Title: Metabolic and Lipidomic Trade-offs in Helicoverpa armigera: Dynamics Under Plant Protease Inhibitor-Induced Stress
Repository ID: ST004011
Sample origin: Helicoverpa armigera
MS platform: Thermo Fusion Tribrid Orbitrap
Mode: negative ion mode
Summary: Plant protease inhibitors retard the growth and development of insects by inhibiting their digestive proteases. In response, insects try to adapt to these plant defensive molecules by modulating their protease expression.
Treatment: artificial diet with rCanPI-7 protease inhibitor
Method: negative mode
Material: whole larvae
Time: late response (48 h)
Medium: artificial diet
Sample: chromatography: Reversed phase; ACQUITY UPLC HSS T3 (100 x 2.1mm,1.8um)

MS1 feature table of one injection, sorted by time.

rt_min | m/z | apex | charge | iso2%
9.59 | 1135.709 | 2.5e4 | 1 | -
9.59 | 659.479 | 2.3e4 | 1 | -
9.59 | 783.402 | 1.9e4 | - | -
9.59 | 655.422 | 1.7e4 | - | -
9.59 | 381.338 | 1.6e4 | - | -
9.59 | 789.462 | 1.6e4 | 1 | -
9.59 | 947.451 | 1.5e4 | - | -
9.59 | 850.486 | 1.3e4 | - | -
9.59 | 762.567 | 1.2e4 | - | -
9.59 | 803.198 | 9.3e3 | - | -
9.62 | 772.514 | 8.6e4 | 1 | -
9.62 | 579.440 | 8.1e4 | 1 | -
9.62 | 647.428 | 3.6e4 | 1 | -
9.62 | 537.453 | 3.4e4 | 1 | -
9.62 | 837.492 | 3.2e4 | 1 | -
9.62 | 617.441 | 3.2e4 | 1 | -
9.62 | 766.503 | 2.6e4 | 1 | -
9.62 | 665.456 | 2.6e4 | 1 | -
9.62 | 862.582 | 2.4e4 | 1 | -
9.62 | 1133.694 | 2.1e4 | 1 | -
9.62 | 905.480 | 2.1e4 | - | -
9.62 | 423.310 | 1.7e4 | - | -
9.62 | 840.501 | 1.4e4 | - | -
9.62 | 1069.441 | 1.4e4 | - | -
9.62 | 851.390 | 1.2e4 | - | -
9.62 | 731.471 | 1.2e4 | - | -
9.62 | 405.338 | 1.0e4 | - | -
9.62 | 685.428 | 9.7e3 | - | -
9.62 | 339.327 | 9.4e3 | - | -
9.65 | 747.530 | 6.5e4 | 1 | -
9.65 | 797.492 | 5.5e4 | 1 | -
9.65 | 865.479 | 4.4e4 | 1 | -
9.65 | 933.467 | 2.9e4 | 1 | -
9.65 | 1001.454 | 2.0e4 | - | -
9.65 | 299.099 | 1.6e4 | - | -
9.65 | 379.269 | 1.5e4 | - | -
9.65 | 973.466 | 1.2e4 | - | -
9.65 | 828.578 | 1.2e4 | - | -
9.65 | 405.203 | 1.1e4 | - | -
9.65 | 908.489 | 9.5e3 | - | -
9.68 | 891.495 | 1.0e5 | 1 | 14
9.68 | 551.375 | 5.7e4 | 1 | -
9.68 | 959.482 | 5.3e4 | 1 | -
9.68 | 745.493 | 4.7e4 | - | -
9.68 | 1027.470 | 4.2e4 | 1 | -
9.68 | 547.437 | 4.1e4 | 1 | -
9.68 | 780.519 | 3.5e4 | 1 | -
9.68 | 778.465 | 3.3e4 | 1 | -
9.68 | 1095.457 | 3.2e4 | 1 | -
9.68 | 663.483 | 2.9e4 | 1 | -
9.68 | 813.479 | 2.7e4 | 1 | -
9.68 | 643.532 | 2.7e4 | 1 | -
9.68 | 828.481 | 2.4e4 | 1 | -
9.68 | 1163.444 | 2.2e4 | - | -
9.68 | 881.467 | 2.1e4 | - | -
9.68 | 846.452 | 2.0e4 | 1 | -
9.68 | 949.454 | 1.7e4 | - | -
9.68 | 914.440 | 1.2e4 | - | -
9.68 | 587.432 | 1.2e4 | - | -
9.71 | 446.377 | 3.1e4 | - | -
9.71 | 723.510 | 2.6e4 | 1 | 39
9.71 | 625.425 | 2.4e4 | 1 | -
9.71 | 744.525 | 2.1e4 | 1 | -
9.71 | 621.511 | 2.0e4 | 1 | -
9.71 | 731.488 | 1.7e4 | - | -
9.71 | 896.469 | 1.6e4 | - | -
9.71 | 808.510 | 1.5e4 | - | -
9.71 | 807.505 | 1.5e4 | - | -
9.71 | 1070.479 | 1.3e4 | - | -
9.74 | 866.517 | 6.1e4 | 1 | -
9.74 | 589.448 | 5.1e4 | 1 | -
9.74 | 934.504 | 4.2e4 | 1 | -
9.74 | 845.520 | 3.2e4 | 1 | -
9.74 | 563.469 | 3.1e4 | 1 | -
9.74 | 916.533 | 3.0e4 | 1 | -
9.74 | 846.588 | 2.9e4 | 1 | -
9.74 | 984.520 | 2.5e4 | 1 | -
9.74 | 635.453 | 2.4e4 | - | -
9.74 | 1002.492 | 1.9e4 | - | -
9.74 | 821.407 | 1.6e4 | - | -
9.74 | 760.513 | 1.3e4 | - | -
9.74 | 560.468 | 9.8e3 | - | -
9.77 | 743.534 | 3.9e4 | 1 | 21
9.77 | 767.458 | 3.7e4 | 1 | -
9.77 | 727.517 | 3.3e4 | 1 | -
9.77 | 567.373 | 3.0e4 | - | -
9.77 | 835.444 | 2.6e4 | - | -
9.77 | 614.500 | 1.7e4 | - | -
9.77 | 802.561 | 1.2e4 | - | -
9.77 | 689.442 | 1.0e4 | - | -
9.80 | 699.470 | 8.5e4 | 1 | -
9.80 | 794.452 | 7.8e4 | 1 | -
9.80 | 1076.430 | 6.0e4 | 1 | -
9.80 | 862.439 | 5.2e4 | 1 | 29
9.80 | 930.427 | 4.3e4 | 1 | -
9.80 | 1144.418 | 3.6e4 | 1 | -
9.80 | 998.414 | 2.9e4 | 1 | -
9.80 | 1066.401 | 1.9e4 | - | -
9.80 | 820.455 | 1.6e4 | - | -
9.80 | 821.474 | 1.5e4 | - | -
